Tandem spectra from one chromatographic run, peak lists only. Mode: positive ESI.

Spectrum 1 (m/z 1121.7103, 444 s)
data <- data.frame(productMz = c(120.0802, 129.1013, 136.0746, 183.1479, 204.1336, 211.1426, 244.0919, 284.1948, 314.1150, 315.1272, 317.2158, 326.1698, 428.2089, 429.1789, 454.2294, 525.2664, 631.3386, 794.4033, 795.4081, 907.4894, 1020.5698, 1091.6035),
  RelativeIntensity = c(59, 41, 86, 44, 59, 26, 35, 32, 36, 58, 23, 100, 25, 30, 42, 35, 42, 70, 26, 56, 40, 30))

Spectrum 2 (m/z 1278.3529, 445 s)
data <- data.frame(productMz = c(120.0798, 129.1013, 136.0735, 203.1000, 326.1678, 358.1720, 454.2285, 478.1930, 571.1784, 572.1780, 614.1747, 615.1672, 616.1719, 617.1779, 631.3394, 631.8276, 638.3517, 1229.3395, 1230.3448, 1231.3448, 1232.3517, 1233.3500),
  RelativeIntensity = c(22, 9, 8, 8, 13, 7, 10, 8, 20, 8, 9, 100, 70, 29, 7, 7, 8, 9, 7, 36, 36, 18))

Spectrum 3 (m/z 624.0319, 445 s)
data <- data.frame(productMz = c(455.9868, 477.9877, 540.0048, 558.0161, 622.0293),
  RelativeIntensity = c(3, 6, 13, 5, 100))

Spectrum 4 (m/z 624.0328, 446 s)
data <- data.frame(productMz = c(393.9696, 455.9865, 477.9892, 540.0044, 558.0153, 622.0290),
  RelativeIntensity = c(3, 3, 5, 13, 5, 100))

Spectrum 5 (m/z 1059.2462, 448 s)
data <- data.frame(productMz = c(120.0798, 129.1021, 146.0947, 159.0910, 200.1029, 240.0939, 240.1344, 257.1239, 313.1597, 328.1624, 358.1692, 386.2001, 451.2630, 616.1744, 617.1713, 674.3848, 675.6771, 676.0168, 755.4243, 755.7233, 785.4272, 1013.0076),
  RelativeIntensity = c(58, 87, 43, 64, 80, 40, 34, 31, 34, 36, 35, 32, 33, 100, 61, 32, 42, 35, 33, 41, 41, 38))

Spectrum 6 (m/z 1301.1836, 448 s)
data <- data.frame(productMz = c(103.0552, 110.0723, 119.0479, 120.0809, 129.1007, 130.1082, 136.0741, 141.1005, 168.0625, 173.0858, 201.1203, 204.0871, 211.1479, 298.2083, 300.1584, 398.1732, 456.2542, 498.5827, 511.2050, 616.1763, 617.1772, 1206.5403),
  RelativeIntensity = c(34, 44, 27, 33, 53, 49, 31, 29, 24, 29, 37, 29, 28, 30, 33, 24, 24, 24, 25, 100, 38, 27))

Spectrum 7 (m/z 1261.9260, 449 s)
data <- data.frame(productMz = c(120.0795, 129.1007, 136.0749, 173.0763, 204.1325, 244.0894, 286.1210, 314.1175, 326.1703, 327.1721, 388.2543, 427.1998, 429.1787, 454.2302, 455.2348, 616.1732, 631.3370, 741.3220, 794.4041, 907.4872, 1020.5694, 1091.6066),
  RelativeIntensity = c(82, 55, 40, 37, 70, 44, 33, 66, 100, 34, 38, 31, 34, 54, 33, 55, 37, 40, 54, 42, 54, 36))

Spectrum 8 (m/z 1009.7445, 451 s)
data <- data.frame(productMz = c(120.0794, 129.1022, 136.0752, 171.1103, 183.1496, 201.1216, 204.1335, 217.0618, 221.1269, 242.1474, 244.0915, 284.1954, 286.1197, 314.1141, 315.1271, 326.1700, 407.1544, 525.2700, 616.1771, 716.4388, 794.4023, 907.4833),
  RelativeIntensity = c(100, 76, 74, 31, 31, 33, 18, 21, 20, 19, 44, 19, 21, 24, 42, 44, 23, 22, 20, 18, 39, 32))

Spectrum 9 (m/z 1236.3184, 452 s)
data <- data.frame(productMz = c(110.0737, 120.0816, 129.1011, 130.0657, 136.0748, 138.0569, 189.1215, 204.0858, 226.1170, 259.2445, 264.1322, 284.1271, 298.1068, 369.1928, 584.3030, 615.1722, 616.1661, 617.1774, 655.3359, 1069.7689, 1223.4189, 1233.3555),
  RelativeIntensity = c(33, 72, 100, 49, 84, 36, 40, 78, 49, 36, 39, 37, 32, 50, 37, 45, 84, 78, 34, 31, 31, 37))

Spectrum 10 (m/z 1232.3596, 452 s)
data <- data.frame(productMz = c(102.0576, 110.0683, 120.0794, 129.1044, 136.0756, 141.0651, 141.0997, 199.0693, 201.1216, 204.0848, 212.1011, 219.1079, 284.1268, 325.1920, 326.1704, 344.1718, 473.1887, 615.1669, 616.1741, 617.1747, 713.1320, 1011.5679),
  RelativeIntensity = c(18, 24, 41, 30, 35, 16, 23, 15, 15, 21, 15, 15, 27, 16, 17, 14, 14, 100, 70, 18, 14, 15))

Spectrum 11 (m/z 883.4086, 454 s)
data <- data.frame(productMz = c(110.0718, 120.0809, 129.1012, 136.0753, 159.0881, 186.1217, 197.1297, 201.1221, 209.0959, 213.0836, 215.1371, 216.0956, 227.1011, 240.1335, 241.0768, 242.1855, 259.1015, 477.2413, 515.9936, 716.4423, 716.9487, 841.3859),
  RelativeIntensity = c(40, 100, 83, 49, 24, 19, 21, 54, 22, 21, 22, 19, 23, 26, 23, 19, 29, 21, 19, 34, 31, 23))

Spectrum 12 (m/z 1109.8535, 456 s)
data <- data.frame(productMz = c(110.0722, 120.0794, 129.1006, 136.0753, 159.0900, 200.1015, 200.1400, 226.1169, 229.1186, 240.1317, 257.1249, 271.1392, 284.1185, 297.1516, 340.1599, 509.2622, 616.1724, 675.6694, 676.0165, 734.9014, 978.0071, 1013.5207),
  RelativeIntensity = c(31, 85, 100, 69, 52, 29, 32, 49, 38, 32, 34, 33, 35, 33, 32, 29, 37, 29, 30, 34, 31, 29))

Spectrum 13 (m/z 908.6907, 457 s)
data <- data.frame(productMz = c(110.0715, 120.0800, 129.1011, 130.0634, 136.0750, 141.1013, 159.0893, 173.1295, 183.1477, 185.0898, 201.1217, 211.1475, 216.0968, 217.0783, 226.1123, 226.1486, 228.1360, 240.1296, 296.1304, 348.1849, 616.1717, 880.4870),
  RelativeIntensity = c(46, 94, 100, 39, 49, 31, 47, 26, 26, 21, 24, 23, 35, 27, 22, 20, 33, 28, 20, 20, 25, 20))

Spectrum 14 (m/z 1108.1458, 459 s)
data <- data.frame(productMz = c(101.0721, 110.0726, 120.0813, 129.1019, 136.0741, 157.1025, 186.0879, 186.1219, 199.1044, 200.1387, 213.1554, 240.0959, 240.1323, 241.0851, 270.1423, 401.1934, 487.3223, 554.2925, 616.1760, 732.0213, 815.4265, 1013.5400),
  RelativeIntensity = c(36, 35, 68, 100, 59, 24, 32, 25, 33, 29, 27, 43, 44, 23, 26, 25, 28, 25, 40, 24, 33, 37))

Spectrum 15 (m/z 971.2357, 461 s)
data <- data.frame(productMz = c(110.0723, 120.0809, 129.1016, 130.0633, 130.1042, 136.0755, 141.1019, 159.0890, 171.0768, 173.1238, 199.1069, 200.1029, 201.1176, 202.0841, 229.1169, 243.1285, 258.1028, 301.1150, 311.1695, 488.2060, 581.2645, 675.6984),
  RelativeIntensity = c(24, 65, 100, 28, 24, 43, 25, 30, 29, 33, 42, 33, 31, 24, 26, 33, 27, 24, 33, 27, 31, 26))

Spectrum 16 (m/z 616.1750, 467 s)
data <- data.frame(productMz = c(129.1033, 393.9616, 477.9954, 484.1472, 498.1472, 499.1576, 555.1702, 557.1609, 558.1641, 558.2208, 559.1703, 559.2446, 614.1824, 616.1755),
  RelativeIntensity = c(2, 2, 2, 1, 7, 2, 3, 47, 19, 2, 7, 1, 7, 100))

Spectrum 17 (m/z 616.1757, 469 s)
data <- data.frame(productMz = c(103.0623, 129.0981, 198.0886, 215.8521, 228.1260, 362.2087, 414.0535, 472.1164, 492.4228, 498.1468, 499.1528, 543.1476, 555.1644, 556.1687, 557.1612, 557.2321, 557.2770, 558.1655, 559.1683, 599.1759, 614.1819, 616.1757),
  RelativeIntensity = c(1, 2, 2, 1, 1, 2, 1, 1, 1, 3, 2, 3, 2, 2, 37, 3, 1, 20, 6, 1, 9, 100))

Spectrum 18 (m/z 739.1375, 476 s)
data <- data.frame(productMz = c(110.0706, 120.0797, 129.1011, 130.0680, 132.0781, 136.0738, 137.0793, 157.1288, 159.0888, 160.0954, 171.0735, 185.0547, 201.1245, 205.0973, 215.1372, 217.0814, 230.1475, 240.1290, 241.0828, 243.1339, 311.2096, 642.8259),
  RelativeIntensity = c(23, 78, 100, 27, 16, 32, 19, 16, 44, 21, 15, 19, 23, 17, 30, 23, 15, 30, 16, 20, 19, 16))

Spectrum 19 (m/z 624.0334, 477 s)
data <- data.frame(productMz = c(393.9690, 413.9749, 475.9927, 477.9887, 540.0043, 558.0153, 622.0293, 624.0338),
  RelativeIntensity = c(3, 3, 4, 4, 11, 4, 100, 3))

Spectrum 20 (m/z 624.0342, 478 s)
data <- data.frame(productMz = c(393.9688, 475.9927, 477.9872, 540.0049, 558.0142, 622.0292),
  RelativeIntensity = c(4, 4, 6, 15, 6, 100))

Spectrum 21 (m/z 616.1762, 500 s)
data <- data.frame(productMz = c(108.0926, 147.0845, 147.1087, 184.0692, 212.9127, 280.8784, 300.9998, 353.9936, 387.0329, 393.9744, 398.9981, 456.5215, 516.2162, 523.1570, 543.1588, 550.8950, 555.1684, 557.0990, 557.1606, 558.1609, 614.1749, 616.1764),
  RelativeIntensity = c(5, 5, 5, 11, 4, 5, 5, 4, 5, 5, 5, 4, 4, 5, 4, 5, 5, 4, 57, 11, 8, 100))

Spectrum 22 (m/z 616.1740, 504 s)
data <- data.frame(productMz = c(104.1062, 129.1004, 183.0108, 184.0729, 206.0282, 217.1391, 277.9626, 294.0313, 300.9983, 313.2706, 408.7797, 416.0865, 454.4383, 497.1178, 503.2669, 540.0161, 556.1635, 557.1635, 558.1652, 558.3145, 614.1723, 616.1753),
  RelativeIntensity = c(5, 11, 7, 7, 6, 6, 5, 6, 8, 8, 6, 6, 6, 6, 6, 6, 9, 33, 26, 8, 15, 100))

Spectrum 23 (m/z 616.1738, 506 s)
data <- data.frame(productMz = c(152.0876, 165.0920, 172.1122, 188.0908, 243.0696, 301.9093, 302.1857, 313.2697, 314.2726, 319.9483, 331.8944, 333.0797, 337.2676, 337.2970, 338.0939, 460.2876, 527.2792, 555.1730, 557.1592, 558.1664, 559.1663, 616.1753),
  RelativeIntensity = c(5, 6, 5, 7, 6, 6, 6, 18, 7, 6, 5, 6, 8, 5, 7, 6, 6, 7, 39, 13, 9, 100))

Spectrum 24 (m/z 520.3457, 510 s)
data <- data.frame(productMz = c(104.1078, 125.0004, 166.0630, 184.0755, 185.0771, 337.2743, 502.3312, 520.3433),
  RelativeIntensity = c(25, 11, 3, 100, 7, 4, 5, 19))

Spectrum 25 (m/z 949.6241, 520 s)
data <- data.frame(productMz = c(104.1065, 184.0728, 478.3283, 496.3389, 497.3417, 498.3433),
  RelativeIntensity = c(6, 22, 4, 100, 28, 4))

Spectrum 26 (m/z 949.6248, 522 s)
data <- data.frame(productMz = c(104.1063, 184.0732, 478.3290, 496.3392, 497.3419, 498.3425),
  RelativeIntensity = c(10, 22, 6, 100, 28, 4))

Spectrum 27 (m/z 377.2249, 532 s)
data <- data.frame(productMz = c(104.1049, 105.0678, 113.0039, 123.0324, 124.9981, 126.1297, 162.1301, 166.0616, 182.1568, 184.0716, 185.0719, 198.1503, 204.0729, 210.1532, 210.9680, 228.1604, 231.1245, 249.0849, 252.1278, 268.9350, 352.8502, 375.2559),
  RelativeIntensity = c(8, 10, 8, 9, 36, 10, 10, 8, 9, 100, 16, 12, 9, 10, 10, 9, 9, 9, 9, 10, 10, 8))

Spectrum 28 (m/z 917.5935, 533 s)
data <- data.frame(productMz = c(120.0792, 129.1028, 142.0253, 155.0086, 159.0898, 184.0704, 216.0605, 265.2493, 266.2803, 284.2922, 308.2922, 339.2864, 340.2896, 341.2910, 419.2537, 420.2859, 438.2945, 439.2968, 462.2936, 463.2997, 480.3052, 481.3088),
  RelativeIntensity = c(5, 4, 4, 5, 5, 4, 8, 9, 14, 9, 11, 100, 19, 6, 7, 16, 64, 17, 29, 6, 84, 22))

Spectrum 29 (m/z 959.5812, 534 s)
data <- data.frame(productMz = c(104.1034, 129.0977, 155.0054, 184.0672, 198.0442, 216.0564, 258.0985, 265.2417, 308.2835, 339.2784, 340.2802, 341.2848, 419.2415, 438.2810, 462.2834, 463.2845, 480.2925, 481.2956, 482.2976, 522.3383, 523.3409, 524.3454),
  RelativeIntensity = c(6, 4, 5, 21, 5, 7, 3, 5, 8, 100, 26, 3, 12, 5, 31, 16, 96, 29, 4, 62, 20, 7))

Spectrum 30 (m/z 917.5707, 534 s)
data <- data.frame(productMz = c(120.0755, 129.0959, 155.0053, 159.0864, 184.0691, 198.0441, 216.0546, 266.2742, 272.1147, 284.2835, 308.2849, 339.2780, 340.2813, 419.2393, 420.2747, 438.2822, 439.2864, 462.2840, 463.2854, 480.2937, 481.2952, 522.3360),
  RelativeIntensity = c(6, 8, 5, 5, 6, 9, 8, 15, 6, 9, 7, 97, 14, 9, 7, 57, 14, 31, 6, 100, 26, 7))

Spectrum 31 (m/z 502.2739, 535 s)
data <- data.frame(productMz = c(120.9623, 121.0997, 145.9916, 154.9419, 184.0648, 185.0731, 187.0721, 192.9586, 194.9971, 210.9638, 339.2778, 340.2807, 441.2206, 442.2225, 457.1847, 459.2333, 460.2370, 461.2228, 475.1934, 476.1988, 477.1911, 502.2714),
  RelativeIntensity = c(9, 7, 6, 5, 6, 8, 5, 6, 18, 5, 31, 17, 20, 7, 10, 100, 23, 9, 6, 5, 5, 13))

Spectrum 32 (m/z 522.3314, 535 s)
data <- data.frame(productMz = c(104.1017, 124.9932, 184.0647, 185.0668, 339.2722, 504.3194, 522.3300),
  RelativeIntensity = c(20, 6, 100, 5, 3, 4, 18))

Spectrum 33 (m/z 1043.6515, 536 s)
data <- data.frame(productMz = c(104.1016, 184.0639, 504.3183, 522.3289, 523.3316, 524.3325, 1043.6511),
  RelativeIntensity = c(16, 30, 5, 100, 25, 6, 8))

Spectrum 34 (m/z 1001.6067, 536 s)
data <- data.frame(productMz = c(104.1008, 184.0635, 504.3223, 522.3293, 523.3326, 524.3362),
  RelativeIntensity = c(13, 28, 4, 100, 27, 5))

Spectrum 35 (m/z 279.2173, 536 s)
data <- data.frame(productMz = c(93.0631, 95.0815, 104.1012, 105.0638, 107.0806, 112.9832, 117.0681, 118.9136, 124.9936, 129.0648, 136.9237, 139.0212, 154.9332, 162.9393, 163.0063, 180.9458, 184.0633, 190.9546, 192.9459, 198.9557, 210.9575, 240.0880),
  RelativeIntensity = c(15, 20, 35, 14, 17, 22, 10, 17, 17, 13, 100, 12, 32, 20, 10, 15, 52, 11, 27, 14, 12, 13))

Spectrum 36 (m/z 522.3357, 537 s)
data <- data.frame(productMz = c(104.1027, 124.9943, 184.0663, 185.0679, 339.2745, 504.3230, 522.3337),
  RelativeIntensity = c(23, 8, 100, 6, 4, 5, 19))

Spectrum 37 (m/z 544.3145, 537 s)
data <- data.frame(productMz = c(104.1021, 105.1049, 146.9749, 184.0645, 339.2732, 340.2766, 485.2418, 486.2443, 487.2480, 504.3235, 544.3126),
  RelativeIntensity = c(34, 4, 23, 14, 19, 4, 100, 32, 4, 3, 14))

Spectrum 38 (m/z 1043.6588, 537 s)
data <- data.frame(productMz = c(104.1020, 184.0651, 185.0673, 504.3222, 522.3329, 523.3347, 524.3370, 1043.6599),
  RelativeIntensity = c(14, 26, 4, 5, 100, 28, 7, 15))

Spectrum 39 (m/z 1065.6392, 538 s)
data <- data.frame(productMz = c(104.1022, 105.1070, 146.9748, 184.0644, 485.2427, 486.2455, 487.2419, 522.3334, 523.3331, 544.3130, 545.3146, 546.3187, 1065.6458),
  RelativeIntensity = c(29, 3, 3, 4, 45, 12, 3, 12, 5, 100, 38, 9, 15))

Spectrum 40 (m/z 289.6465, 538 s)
data <- data.frame(productMz = c(124.9930, 136.9256, 167.0635, 170.9041, 172.9093, 180.0720, 182.0866, 184.0654, 195.0825, 196.9202, 198.1048, 199.9279, 200.9274, 206.9149, 237.9837, 240.0890, 251.9468, 255.9904, 257.9974, 268.9911, 269.0705, 288.1457),
  RelativeIntensity = c(27, 14, 22, 22, 18, 24, 19, 100, 16, 44, 22, 22, 19, 20, 34, 24, 19, 20, 17, 16, 15, 28))

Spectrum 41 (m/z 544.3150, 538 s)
data <- data.frame(productMz = c(104.1030, 146.9744, 162.9371, 184.0646, 321.2004, 339.2745, 340.2786, 441.2140, 485.2444, 486.2462, 487.2502, 505.3172, 544.3132),
  RelativeIntensity = c(34, 31, 3, 24, 3, 22, 6, 4, 100, 33, 7, 4, 19))

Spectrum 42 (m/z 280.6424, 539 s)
data <- data.frame(productMz = c(98.9813, 104.1016, 112.9900, 118.9146, 124.9944, 128.8854, 136.9252, 140.9179, 149.0147, 154.9353, 156.8821, 162.9391, 163.9471, 166.0537, 172.9433, 180.9484, 184.0660, 192.9460, 210.9604, 248.9840, 252.0200, 276.0445),
  RelativeIntensity = c(12, 46, 27, 28, 33, 13, 100, 13, 26, 32, 17, 50, 14, 18, 30, 28, 98, 35, 15, 12, 11, 12))

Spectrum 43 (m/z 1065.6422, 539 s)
data <- data.frame(productMz = c(104.1020, 120.0772, 129.0980, 146.9727, 159.0827, 184.0633, 198.0837, 327.2141, 388.1212, 415.1869, 485.2430, 485.3169, 486.2462, 522.3357, 523.3320, 524.3308, 536.3503, 542.2576, 544.3140, 545.3183, 546.3230, 1065.6324),
  RelativeIntensity = c(22, 5, 6, 4, 4, 18, 4, 6, 4, 4, 24, 5, 8, 20, 5, 4, 8, 4, 100, 29, 5, 11))

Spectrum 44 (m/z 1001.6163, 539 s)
data <- data.frame(productMz = c(101.0682, 104.1025, 120.0735, 129.0974, 138.0458, 159.0859, 169.1220, 184.0651, 185.0718, 228.1243, 258.0972, 339.2766, 358.1130, 369.1582, 480.2961, 504.3241, 522.3340, 523.3361, 524.3421, 525.3424, 545.3131, 622.3135),
  RelativeIntensity = c(4, 7, 5, 6, 3, 3, 4, 23, 4, 4, 3, 4, 3, 4, 4, 9, 100, 27, 8, 4, 3, 4))

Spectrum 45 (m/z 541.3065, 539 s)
data <- data.frame(productMz = c(103.8954, 104.1026, 124.9940, 136.9280, 146.9757, 163.0107, 184.0683, 265.2405, 296.9276, 337.2614, 339.2015, 339.2742, 340.2784, 441.2145, 475.1939, 485.2430, 486.2481, 499.1888, 505.2471, 511.7671, 522.3306, 541.3027),
  RelativeIntensity = c(3, 38, 5, 3, 26, 4, 6, 5, 4, 3, 6, 25, 5, 5, 7, 100, 12, 3, 4, 6, 7, 6))

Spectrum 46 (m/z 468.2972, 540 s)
data <- data.frame(productMz = c(98.9807, 109.1000, 123.1124, 155.0027, 163.1406, 173.0158, 181.0787, 184.0716, 210.9707, 216.0668, 247.2727, 253.2452, 271.2511, 293.3074, 296.2880, 297.2937, 298.2945, 301.1715, 326.1405, 327.2811, 328.2866, 385.8876),
  RelativeIntensity = c(9, 10, 5, 8, 5, 5, 5, 6, 8, 10, 5, 7, 8, 6, 23, 7, 8, 5, 5, 100, 31, 6))

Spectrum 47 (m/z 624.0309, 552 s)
data <- data.frame(productMz = c(455.9854, 475.9917, 477.9874, 540.0035, 558.0161, 622.0289),
  RelativeIntensity = c(3, 3, 6, 13, 5, 100))

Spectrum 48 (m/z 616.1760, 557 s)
data <- data.frame(productMz = c(140.0693, 165.0896, 188.0986, 197.1275, 200.0491, 220.0368, 307.9702, 310.8444, 320.2722, 327.8332, 341.3013, 361.4073, 389.1553, 488.9005, 490.1276, 491.2944, 540.0092, 555.1751, 557.1663, 562.3520, 576.2198, 616.1746),
  RelativeIntensity = c(55, 17, 14, 14, 15, 14, 16, 14, 15, 18, 56, 15, 14, 16, 14, 14, 15, 20, 16, 15, 17, 100))

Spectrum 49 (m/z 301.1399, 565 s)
data <- data.frame(productMz = c(118.9195, 118.9464, 119.0032, 121.0112, 136.9296, 137.0067, 154.9414, 155.0206, 158.0432, 162.9500, 172.9538, 174.9496, 180.9603, 184.0790, 190.9637, 192.9554, 210.9677, 217.0573, 221.1028, 228.9774, 285.1725, 296.0565),
  RelativeIntensity = c(38, 12, 12, 31, 100, 29, 57, 14, 14, 18, 34, 14, 13, 18, 29, 30, 44, 15, 15, 38, 15, 12))

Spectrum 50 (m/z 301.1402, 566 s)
data <- data.frame(productMz = c(112.9915, 118.9202, 121.0128, 124.9984, 136.9297, 137.0051, 148.1207, 153.0048, 154.9416, 155.0191, 162.9444, 163.0046, 171.0164, 172.9519, 178.9756, 184.0689, 192.9587, 207.8722, 210.9666, 225.1082, 228.9753, 240.9179),
  RelativeIntensity = c(14, 10, 15, 14, 100, 24, 10, 15, 34, 10, 13, 11, 11, 18, 10, 16, 17, 14, 17, 11, 15, 12))

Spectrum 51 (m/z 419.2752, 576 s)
data <- data.frame(productMz = c(105.0698, 109.0952, 121.1027, 142.0867, 161.9731, 204.9454, 212.0867, 230.1975, 247.9347, 255.9995, 261.0685, 275.1873, 297.7379, 298.1359, 325.2109, 339.2225, 354.9852, 357.2622, 376.1835, 387.0914, 416.8167, 419.2754),
  RelativeIntensity = c(11, 9, 11, 12, 9, 12, 10, 9, 9, 9, 11, 9, 9, 10, 9, 14, 11, 10, 9, 13, 9, 100))

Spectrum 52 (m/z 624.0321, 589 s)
data <- data.frame(productMz = c(393.9713, 475.9917, 477.9885, 540.0051, 558.0159, 622.0287),
  RelativeIntensity = c(3, 3, 6, 15, 5, 100))

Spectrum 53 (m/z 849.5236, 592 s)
data <- data.frame(productMz = c(112.9996, 119.0501, 120.0831, 129.1007, 136.0750, 169.0251, 170.0290, 172.0733, 173.1284, 184.0678, 187.0328, 226.1352, 313.2721, 314.2756, 315.2796, 347.1589, 407.2567, 408.2617, 432.0342, 586.3082, 688.3301, 747.4395),
  RelativeIntensity = c(8, 6, 5, 12, 7, 91, 6, 4, 6, 5, 7, 6, 100, 20, 8, 5, 26, 5, 4, 5, 4, 4))

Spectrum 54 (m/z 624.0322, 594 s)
data <- data.frame(productMz = c(393.9689, 475.9927, 477.9883, 540.0040, 558.0158, 622.0291),
  RelativeIntensity = c(3, 4, 5, 15, 4, 100))

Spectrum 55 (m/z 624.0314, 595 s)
data <- data.frame(productMz = c(393.9700, 455.9850, 475.9920, 477.9888, 540.0045, 558.0159, 622.0287, 624.0320),
  RelativeIntensity = c(4, 3, 4, 5, 13, 5, 100, 3))

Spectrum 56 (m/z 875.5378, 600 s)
data <- data.frame(productMz = c(112.9997, 129.1012, 169.0255, 170.0280, 184.0707, 187.0354, 215.1083, 277.1133, 313.2714, 314.2752, 336.1544, 337.2762, 339.2870, 340.2903, 407.2582, 408.2569, 433.2693, 434.2726, 447.2496, 448.2446, 449.2507, 835.4607),
  RelativeIntensity = c(34, 12, 79, 10, 6, 15, 6, 6, 72, 10, 6, 6, 100, 26, 22, 9, 27, 6, 36, 15, 6, 6))

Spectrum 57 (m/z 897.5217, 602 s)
data <- data.frame(productMz = c(112.9974, 120.0808, 129.0997, 134.9820, 169.0255, 169.1324, 187.0378, 187.0849, 191.0738, 223.2657, 229.1241, 313.2762, 339.2878, 339.3565, 340.2886, 415.1750, 433.2712, 447.2464, 448.2486, 473.2619, 474.2635, 515.2353),
  RelativeIntensity = c(17, 7, 8, 14, 38, 6, 11, 10, 7, 6, 6, 7, 68, 7, 14, 7, 9, 100, 33, 85, 30, 7))

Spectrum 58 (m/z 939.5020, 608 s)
data <- data.frame(productMz = c(129.1041, 136.0788, 157.0626, 169.0269, 171.1171, 227.1023, 277.1188, 286.0559, 322.1820, 339.2877, 340.2983, 341.3029, 457.2012, 471.2147, 475.2142, 476.2235, 489.2287, 495.2458, 507.2362, 575.2805, 675.2559, 939.5002),
  RelativeIntensity = c(22, 29, 17, 25, 17, 26, 20, 17, 22, 53, 18, 23, 19, 18, 27, 17, 100, 19, 18, 19, 20, 46))

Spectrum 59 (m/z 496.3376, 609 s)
data <- data.frame(productMz = c(94.0733, 112.9978, 114.9477, 156.9627, 169.0244, 184.0716, 187.0352, 230.9914, 247.2421, 258.1036, 269.1892, 304.8421, 312.0476, 322.8922, 337.2832, 339.2880, 340.2936, 414.8629, 461.2053, 463.2180, 464.2182, 475.1794),
  RelativeIntensity = c(12, 36, 8, 42, 42, 14, 21, 9, 9, 11, 9, 10, 10, 8, 16, 100, 17, 8, 9, 42, 16, 8))

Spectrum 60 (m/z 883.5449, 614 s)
data <- data.frame(productMz = c(103.0583, 112.9985, 120.0792, 129.1006, 136.0773, 159.0884, 169.0260, 186.1218, 240.1283, 265.2461, 339.2852, 340.2914, 433.2690, 461.2839, 471.3221, 473.2569, 474.2610, 475.2759, 505.2177, 547.3361, 614.3308, 624.5266),
  RelativeIntensity = c(10, 19, 29, 15, 14, 11, 100, 11, 12, 13, 30, 16, 25, 9, 9, 31, 15, 14, 10, 11, 9, 10))

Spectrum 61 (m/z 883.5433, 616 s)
data <- data.frame(productMz = c(104.0576, 112.9969, 129.1008, 169.0249, 170.0311, 187.0673, 216.0963, 229.1771, 258.1274, 273.2947, 322.1640, 339.2905, 340.2930, 390.2069, 431.2884, 433.2709, 447.2495, 473.2574, 475.2769, 489.2336, 544.2401, 823.8201),
  RelativeIntensity = c(6, 13, 15, 100, 6, 8, 6, 6, 7, 7, 7, 24, 10, 8, 7, 7, 9, 18, 7, 7, 7, 7))

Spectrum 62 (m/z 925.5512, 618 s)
data <- data.frame(productMz = c(134.9831, 169.0250, 228.1333, 339.2847, 473.2627, 474.2645, 474.3163, 475.2765, 476.2805),
  RelativeIntensity = c(5, 4, 3, 5, 100, 37, 5, 19, 9))

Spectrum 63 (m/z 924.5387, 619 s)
data <- data.frame(productMz = c(169.1334, 339.2868, 473.2621, 474.2661, 475.2746, 476.2800),
  RelativeIntensity = c(3, 4, 100, 27, 15, 4))

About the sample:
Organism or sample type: Homo sapiens
Mass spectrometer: maXis
Material: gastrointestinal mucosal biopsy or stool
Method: aqueous extract, maXis
Title: Human dataset
Keywords: Human, Gastrointestinal tract
